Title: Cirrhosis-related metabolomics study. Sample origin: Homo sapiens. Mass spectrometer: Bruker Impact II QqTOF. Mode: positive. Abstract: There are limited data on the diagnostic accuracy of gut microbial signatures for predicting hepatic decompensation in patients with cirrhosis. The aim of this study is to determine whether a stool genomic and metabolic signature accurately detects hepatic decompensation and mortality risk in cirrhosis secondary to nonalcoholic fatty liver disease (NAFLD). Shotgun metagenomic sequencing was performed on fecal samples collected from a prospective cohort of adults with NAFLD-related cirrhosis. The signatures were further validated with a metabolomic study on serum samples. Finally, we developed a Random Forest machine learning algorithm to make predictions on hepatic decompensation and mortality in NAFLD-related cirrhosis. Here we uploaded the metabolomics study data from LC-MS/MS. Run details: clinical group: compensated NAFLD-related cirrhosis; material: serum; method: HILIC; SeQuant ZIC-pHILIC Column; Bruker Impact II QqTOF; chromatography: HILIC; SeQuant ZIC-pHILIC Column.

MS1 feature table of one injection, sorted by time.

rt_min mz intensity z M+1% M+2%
32.13 385.082 3.8e2 - - -
32.14 241.214 7.4e2 - - -
32.14 213.146 6.8e2 - - -
32.14 296.116 6.4e2 - - -
32.14 126.054 6.0e2 - - -
32.14 300.253 6.9e2 - - -
32.15 255.231 9.4e2 - - -
32.15 227.200 5.3e2 - - -
32.17 315.231 1.2e3 - - -
32.17 152.080 8.0e2 - - -
32.17 144.099 6.2e2 - - -
32.17 199.096 5.3e2 - - -
32.17 124.038 5.2e2 - - -
32.18 297.278 1.8e3 - - -
32.18 109.076 7.4e2 - - -
32.18 239.146 5.6e2 - - -
32.18 682.487 4.1e2 - - -
32.21 113.059 8.9e2 - - -
32.21 411.249 5.2e2 - - -
32.21 428.276 4.8e2 - - -
32.22 359.313 8.7e2 - - -
32.23 388.253 6.5e2 - - -
32.23 128.025 5.9e2 - - -
32.23 153.088 5.2e2 - - -
32.23 340.035 4.9e2 - - -
32.23 296.115 4.5e2 - - -
32.25 239.198 4.5e2 - - -
32.26 268.013 1.2e3 - - -
32.26 154.059 8.9e2 - - -
32.26 216.121 4.7e2 - - -
32.28 664.461 5.7e2 - - -
32.30 435.250 7.0e2 - - -
32.30 137.069 5.4e2 - - -
32.34 368.066 6.7e2 - - -
32.34 115.069 6.5e2 - - -
32.35 283.262 1.4e3 - - -
32.38 241.179 8.1e2 - - -
32.38 420.332 7.8e2 - - -
32.38 281.246 7.6e2 - - -
32.38 364.047 5.1e2 - - -
